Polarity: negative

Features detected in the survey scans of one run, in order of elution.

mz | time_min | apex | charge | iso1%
611.144 | 2.93 | 1.7e1 | - | -
116.931 | 2.93 | 2.1e1 | - | -
463.057 | 2.94 | 4.4e1 | - | -
440.999 | 2.96 | 4.1e0 | - | -
438.972 | 2.97 | 2.6e1 | - | -
428.029 | 2.97 | 2.2e1 | - | -
359.016 | 2.97 | 1.9e1 | - | -
274.994 | 2.98 | 2.5e1 | - | -
152.893 | 2.98 | 2.2e1 | - | -
1154.382 | 3.01 | 1.1e1 | - | -
403.133 | 3.01 | 6.1e0 | - | -
102.953 | 3.02 | 1.8e1 | - | -
429.138 | 3.03 | 2.5e1 | - | -
183.018 | 3.03 | 1.4e1 | - | -
178.979 | 3.04 | 7.7e0 | - | -
121.030 | 3.04 | 6.1e0 | - | -
601.089 | 3.04 | 5.2e0 | - | -
164.889 | 3.04 | 3.0e0 | - | -
385.115 | 3.05 | 1.9e1 | - | -
306.079 | 3.07 | 1.4e1 | - | -
117.933 | 3.08 | 6.1e0 | - | -
162.892 | 3.10 | 6.1e0 | - | -
113.019 | 3.10 | 5.6e0 | - | -
102.951 | 3.10 | 1.9e1 | - | -
510.102 | 3.13 | 3.5e1 | - | -
424.045 | 3.13 | 1.8e1 | - | -
158.890 | 3.13 | 2.0e0 | - | -
325.144 | 3.15 | 2.7e1 | - | -
134.984 | 3.15 | 6.1e0 | - | -
101.021 | 3.16 | 9.1e0 | - | -
112.983 | 3.16 | 6.1e0 | - | -
173.878 | 3.17 | 7.1e0 | - | -
386.064 | 3.18 | 2.3e1 | - | -
103.922 | 3.19 | 1.1e1 | - | -
1167.439 | 3.20 | 6.1e0 | - | -
286.067 | 3.20 | 3.5e1 | - | -
223.066 | 3.20 | 1.2e1 | - | -
385.112 | 3.21 | 3.5e1 | - | -
117.056 | 3.21 | 2.4e1 | - | -
1473.483 | 3.21 | 1.2e1 | - | -
613.179 | 3.22 | 2.4e1 | - | -
358.027 | 3.23 | 7.9e0 | - | -
163.039 | 3.23 | 6.9e0 | - | -
142.943 | 3.24 | 5.1e0 | - | -
115.922 | 3.26 | 8.9e0 | - | -
475.145 | 3.27 | 3.2e1 | - | -
178.975 | 3.27 | 7.9e0 | - | -
611.112 | 3.28 | 1.0e1 | - | -
112.983 | 3.28 | 8.1e0 | - | -
517.131 | 3.28 | 7.1e0 | - | -
493.067 | 3.30 | 1.1e1 | - | -
162.985 | 3.30 | 1.1e1 | - | -
766.153 | 3.31 | 2.2e1 | - | -
146.940 | 3.31 | 1.5e1 | - | -
134.985 | 3.31 | 9.1e0 | - | -
190.875 | 3.31 | 5.1e0 | - | -
581.187 | 3.34 | 3.7e1 | - | -
380.043 | 3.35 | 2.5e1 | - | -
223.065 | 3.35 | 8.0e0 | - | -
165.058 | 3.36 | 4.1e1 | - | -
102.948 | 3.36 | 1.1e1 | - | -
116.931 | 3.37 | 3.2e1 | - | -
226.883 | 3.37 | 2.9e1 | - | -
589.032 | 3.37 | 2.8e1 | - | -
179.885 | 3.38 | 2.4e1 | - | -
766.051 | 3.38 | 2.1e1 | - | -
1457.260 | 3.39 | 3.9e1 | - | -
966.118 | 3.39 | 3.8e1 | - | -
371.102 | 3.39 | 1.5e1 | - | -
965.139 | 3.40 | 4.4e1 | - | -
899.107 | 3.40 | 3.5e1 | - | -
345.915 | 3.40 | 3.0e1 | - | -
316.997 | 3.40 | 2.2e1 | - | -
332.010 | 3.40 | 1.8e1 | - | -
241.005 | 3.41 | 3.6e1 | - | -
116.928 | 3.41 | 3.4e1 | - | -
448.575 | 3.41 | 2.9e1 | - | -
247.843 | 3.41 | 2.4e1 | - | -
1094.066 | 3.41 | 2.4e1 | - | -
372.049 | 3.42 | 3.3e1 | - | -
152.897 | 3.42 | 2.7e1 | - | -
703.074 | 3.42 | 2.7e1 | - | -
541.992 | 3.42 | 2.6e1 | - | -
499.964 | 3.42 | 2.2e1 | - | -
530.041 | 3.43 | 3.8e1 | - | -
489.028 | 3.43 | 2.9e1 | - | -
517.026 | 3.43 | 2.6e1 | - | -
485.033 | 3.43 | 2.4e1 | - | -
306.988 | 3.43 | 1.3e1 | - | -
449.832 | 3.43 | 1.0e1 | - | -
418.106 | 3.43 | 9.9e0 | - | -
770.220 | 3.44 | 1.4e1 | - | -
117.931 | 3.44 | 6.9e0 | - | -
453.051 | 3.46 | 2.8e1 | - | -
784.151 | 3.47 | 2.8e1 | - | -
162.989 | 3.47 | 8.1e0 | - | -
145.923 | 3.48 | 3.0e0 | - | -
183.018 | 3.50 | 1.8e1 | - | -
134.988 | 3.50 | 1.1e1 | - | -
117.933 | 3.51 | 4.1e0 | - | -
358.029 | 3.52 | 3.0e0 | - | -
1216.415 | 3.53 | 1.3e1 | 2 | 92
162.984 | 3.53 | 1.2e1 | - | -
193.054 | 3.53 | 1.3e1 | - | -
103.923 | 3.53 | 9.1e0 | - | -
116.927 | 3.54 | 2.7e1 | - | -
464.049 | 3.54 | 1.0e1 | - | -
386.126 | 3.54 | 9.1e0 | - | -
135.044 | 3.55 | 7.8e0 | - | -
611.151 | 3.56 | 1.0e1 | - | -
161.045 | 3.56 | 5.7e0 | - | -
162.899 | 3.56 | 4.1e0 | - | -
453.039 | 3.58 | 6.1e0 | - | -
444.095 | 3.59 | 1.1e1 | - | -
449.197 | 3.59 | 8.1e0 | - | -
116.930 | 3.60 | 2.9e1 | - | -
901.266 | 3.61 | 4.2e1 | - | -
145.933 | 3.61 | 8.1e0 | - | -
117.928 | 3.61 | 6.1e0 | - | -
463.049 | 3.62 | 1.6e1 | - | -
118.995 | 3.62 | 7.5e0 | - | -
1133.278 | 3.64 | 1.7e1 | - | -
112.982 | 3.65 | 6.1e0 | - | -
159.894 | 3.65 | 5.1e0 | - | -
218.874 | 3.69 | 5.1e0 | - | -
277.074 | 3.69 | 5.1e0 | - | -
484.031 | 3.70 | 2.2e1 | - | -
115.923 | 3.70 | 7.1e0 | - | -
1697.133 | 3.70 | 9.1e0 | - | -
351.119 | 3.73 | 3.8e1 | - | -
1135.287 | 3.74 | 3.0e1 | - | -
792.609 | 3.74 | 1.4e1 | - | -
112.987 | 3.74 | 6.1e0 | - | -
763.174 | 3.75 | 3.8e1 | - | -
743.247 | 3.75 | 3.4e1 | - | -
493.054 | 3.75 | 7.2e0 | - | -
134.982 | 3.75 | 5.1e0 | - | -
101.946 | 3.75 | 3.8e0 | - | -
372.046 | 3.75 | 2.6e1 | - | -
909.105 | 3.76 | 6.1e0 | - | -
546.975 | 3.76 | 3.0e0 | - | -
1153.292 | 3.78 | 2.1e1 | - | -
102.947 | 3.78 | 1.1e1 | - | -
178.980 | 3.78 | 9.1e0 | - | -
584.225 | 3.80 | 3.0e1 | - | -
183.016 | 3.80 | 1.4e1 | - | -
152.896 | 3.81 | 2.0e1 | - | -
514.011 | 3.81 | 8.1e0 | - | -
846.147 | 3.81 | 1.6e1 | - | -
492.111 | 3.82 | 3.3e1 | - | -
207.058 | 3.83 | 3.6e1 | - | -
421.095 | 3.84 | 4.3e1 | - | -
400.103 | 3.84 | 3.3e1 | - | -
646.975 | 3.84 | 2.7e1 | - | -
455.101 | 3.84 | 1.7e1 | - | -
116.928 | 3.85 | 4.3e1 | - | -
237.079 | 3.85 | 3.0e1 | - | -
484.039 | 3.85 | 2.9e1 | - | -
277.071 | 3.85 | 2.8e1 | - | -
863.116 | 3.85 | 2.7e1 | - | -
796.201 | 3.85 | 2.7e1 | - | -
372.041 | 3.85 | 2.4e1 | - | -
926.130 | 3.86 | 5.1e0 | - | -
708.141 | 3.86 | 3.1e1 | - | -
113.026 | 3.86 | 1.2e1 | - | -
679.188 | 3.86 | 6.4e0 | - | -
137.012 | 3.87 | 4.3e1 | - | -
651.239 | 3.87 | 1.5e1 | - | -
453.094 | 3.88 | 8.9e0 | - | -
537.197 | 3.89 | 2.1e1 | - | -
393.996 | 3.90 | 1.8e1 | - | -
102.948 | 3.91 | 1.5e1 | - | -
448.056 | 3.91 | 1.2e1 | - | -
162.984 | 3.91 | 9.8e0 | - | -
499.051 | 3.92 | 3.5e1 | - | -
547.026 | 3.92 | 2.9e1 | - | -
953.119 | 3.92 | 2.9e1 | - | -
918.202 | 3.92 | 2.9e1 | - | -
981.112 | 3.92 | 1.2e1 | - | -
447.059 | 3.93 | 3.7e1 | - | -
527.051 | 3.93 | 2.9e1 | - | -
891.169 | 3.93 | 2.1e1 | - | -
573.996 | 3.93 | 1.9e1 | - | -
864.172 | 3.93 | 1.4e1 | - | -
118.991 | 3.94 | 7.9e0 | - | -
508.107 | 3.96 | 3.8e1 | - | -
739.214 | 3.97 | 3.2e1 | - | -
427.096 | 3.97 | 1.7e1 | - | -
193.050 | 3.97 | 1.7e1 | - | -
796.201 | 3.97 | 1.0e1 | - | -
785.207 | 3.98 | 3.7e1 | - | -
1122.331 | 3.98 | 6.6e0 | - | -
854.146 | 3.99 | 2.7e1 | - | -
1120.293 | 3.99 | 1.8e1 | - | -
1256.355 | 3.99 | 1.6e1 | - | -
737.170 | 3.99 | 1.1e1 | - | -
209.045 | 4.00 | 4.3e1 | - | -
781.193 | 4.00 | 1.7e1 | - | -
147.047 | 4.00 | 9.1e0 | - | -
178.982 | 4.00 | 6.7e0 | - | -
